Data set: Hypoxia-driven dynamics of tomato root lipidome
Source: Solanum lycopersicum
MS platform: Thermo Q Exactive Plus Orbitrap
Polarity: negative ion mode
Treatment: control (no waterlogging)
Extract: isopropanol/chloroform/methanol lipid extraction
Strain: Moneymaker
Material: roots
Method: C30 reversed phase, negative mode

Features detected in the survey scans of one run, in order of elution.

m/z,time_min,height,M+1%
100.9246,17.19,5.8e5,-
112.9805,17.19,2.2e5,-
826.5615,17.19,1.6e5,-
551.1988,17.19,1.3e5,27
116.9237,17.19,1.0e5,-
840.5764,17.19,7.2e4,-
113.0230,17.22,2.8e5,-
856.6081,17.22,2.8e5,61
756.5552,17.22,1.2e5,-
144.9790,17.22,8.2e4,-
832.6080,17.25,5.0e5,47
144.9279,17.25,6.7e4,-
437.2060,17.27,1.4e5,-
801.5740,17.27,1.3e5,51
112.9801,17.30,2.2e5,-
115.9150,17.30,1.7e5,-
794.5715,17.30,1.2e5,50
332.8268,17.30,9.5e4,-
144.9163,17.30,9.2e4,-
159.0653,17.33,1.6e5,-
158.9676,17.33,1.6e5,-
112.9448,17.35,1.9e5,-
115.8785,17.35,1.7e5,-
158.9089,17.35,1.3e5,-
338.8578,17.35,1.2e5,-
131.9145,17.38,2.9e5,17
116.9238,17.38,1.3e5,-
146.9302,17.38,7.5e4,-
127.0388,17.41,9.7e4,-
336.8558,17.43,2.8e5,-
115.9595,17.43,1.7e5,-
535.4162,17.43,1.2e5,32
116.9678,17.43,9.7e4,-
130.9278,17.46,3.9e5,-
160.9901,17.46,1.4e5,-
501.3952,17.46,1.1e5,46
827.5908,17.46,1.0e5,43
158.8921,17.46,6.1e4,-
274.8960,17.49,1.7e5,-
158.9813,17.49,1.6e5,-
242.9058,17.49,1.4e5,-
844.6077,17.49,1.4e5,-
854.6284,17.49,8.7e4,51
763.5499,17.51,6.3e4,63
101.9227,17.54,1.8e5,-
101.9400,17.57,1.4e5,-
127.0388,17.57,7.9e4,-
119.9334,17.57,6.3e4,-
115.9152,17.59,1.7e5,-
118.9315,17.59,1.5e5,-
199.8505,17.62,4.4e5,-
303.8987,17.62,3.3e5,28
210.9160,17.62,1.8e5,-
113.0241,17.62,1.7e5,-
115.9236,17.62,1.6e5,-
200.8508,17.62,1.2e5,-
798.5663,17.62,1.1e5,43
214.9089,17.62,1.0e5,-
158.8923,17.62,8.3e4,-
116.8871,17.62,7.7e4,-
293.8700,17.62,6.0e4,-
417.8761,17.65,1.7e5,-
176.9124,17.65,1.5e5,-
119.9230,17.67,1.4e5,-
257.9085,17.67,1.3e5,-
418.8766,17.67,7.8e4,-
244.8487,17.67,7.8e4,-
756.5555,17.70,4.2e5,43
102.9306,17.70,2.2e5,-
944.6751,17.70,1.1e5,72
115.9406,17.70,1.0e5,-
471.3847,17.70,9.7e4,-
806.5923,17.70,8.8e4,-
742.6212,17.70,6.3e4,-
115.8792,17.73,1.7e5,-
144.8653,17.73,8.7e4,-
112.9977,17.73,7.7e4,-
965.6423,17.78,7.4e4,-
100.9246,17.81,5.7e5,-
159.0400,17.81,1.2e5,-
116.9686,17.81,1.0e5,-
144.9792,17.81,8.8e4,-
744.5558,17.83,1.1e5,53
239.0596,17.83,8.9e4,-
189.9204,17.89,5.1e5,-
113.0237,17.89,2.6e5,-
158.9680,17.89,1.4e5,-
116.9213,17.89,6.6e4,-
134.9206,17.91,2.4e5,-
827.5901,17.91,2.2e5,54
112.9805,17.91,2.0e5,-
127.0389,17.91,1.1e5,-
144.9164,17.91,9.2e4,-
226.9782,17.94,5.8e5,-
213.9103,17.94,3.6e5,-
121.0282,17.94,3.0e5,-
115.9153,17.94,1.6e5,-
115.9607,17.96,1.5e5,-
832.6082,17.99,4.9e5,55
112.9457,17.99,2.0e5,-
115.8794,17.99,1.5e5,-
134.9265,17.99,1.1e5,-
130.9278,18.05,4.0e5,-
756.5555,18.05,2.1e5,40
115.9237,18.05,1.6e5,-
119.9231,18.05,1.4e5,-
991.6577,18.05,8.5e4,55
115.9154,18.07,1.6e5,-
159.9818,18.07,8.4e4,-
113.0227,18.10,2.7e5,-
158.9812,18.10,1.5e5,-
654.5682,18.10,1.1e5,52
256.9064,18.15,3.0e5,-
135.8937,18.15,2.1e5,-
158.9678,18.15,1.6e5,-
158.9096,18.15,1.4e5,-
116.8860,18.15,9.9e4,-
340.8597,18.15,9.3e4,-
192.8898,18.15,7.5e4,-
136.8905,18.18,5.2e5,-
201.8585,18.18,4.1e5,-
260.8991,18.18,1.8e5,-
681.5124,18.18,1.5e5,48
637.5057,18.18,9.8e4,-
343.8529,18.18,8.9e4,-
248.9605,18.18,8.9e4,-
150.8885,18.18,8.3e4,-
294.1797,18.18,8.0e4,-
202.8569,18.18,7.4e4,-
751.4825,18.18,6.7e4,47
206.8503,18.18,6.3e4,-
198.8638,18.20,1.7e5,-
159.0386,18.20,1.4e5,-
384.2629,18.20,1.2e5,-
132.8990,18.20,1.0e5,-
137.8907,18.20,7.9e4,-
144.9797,18.20,6.7e4,-
130.9278,18.26,3.3e5,-
974.6248,18.26,2.7e5,59
159.0411,18.26,1.2e5,-
112.9977,18.26,7.4e4,-
112.9802,18.28,1.9e5,-
158.9109,18.28,1.2e5,-
814.6411,18.28,1.2e5,39
928.6345,18.28,7.1e4,71
134.9206,18.31,1.7e5,-
103.6323,18.31,8.6e4,-
714.5078,18.34,5.2e5,40
115.8784,18.42,1.5e5,-
870.6237,18.42,1.2e5,51
115.9231,18.44,1.5e5,-
709.5626,18.44,9.0e4,49
127.0388,18.44,9.0e4,-
130.9278,18.47,3.9e5,-
146.9266,18.47,1.8e5,-
184.8890,18.47,1.2e5,-
958.6902,18.47,7.2e4,54
115.9595,18.50,1.6e5,-
158.9815,18.50,1.5e5,-
417.8760,18.50,1.2e5,-
200.8507,18.50,1.1e5,-
304.8989,18.50,8.1e4,-
144.9175,18.50,7.7e4,-
842.5913,18.52,2.1e5,59
115.9160,18.52,1.6e5,-
115.9406,18.52,1.1e5,-
418.8765,18.52,6.5e4,-
828.5768,18.55,4.3e5,61
112.9977,18.55,7.6e4,-
134.9206,18.58,2.3e5,-
461.4004,18.58,1.8e5,40
744.5562,18.58,1.5e5,43
782.5708,18.63,9.5e4,48
127.0388,18.63,7.5e4,-
113.0230,18.66,2.8e5,-
112.9809,18.66,1.8e5,-
332.8268,18.68,9.3e4,-
537.4894,18.68,6.0e4,-
112.9802,18.71,2.2e5,-
709.5628,18.71,8.2e4,-
871.6306,18.71,6.8e4,-
846.6233,18.74,7.6e4,-
111.0075,18.76,6.5e4,-
180.9726,18.79,9.3e4,-
127.0388,18.79,8.4e4,-
844.6525,18.82,2.9e5,44
609.5577,18.82,2.2e5,55
113.0238,18.84,1.9e5,-
145.9257,18.84,1.9e5,-
115.9237,18.84,1.7e5,-
723.5355,18.84,1.2e5,65
242.9057,18.84,1.2e5,-
116.9315,18.84,1.1e5,-
144.9287,18.84,8.0e4,-
677.5447,18.84,7.8e4,61
116.9690,18.84,7.7e4,-
927.7188,18.84,7.0e4,-
199.8505,18.87,4.4e5,-
334.8549,18.87,1.9e5,-
115.9250,18.87,7.2e4,-
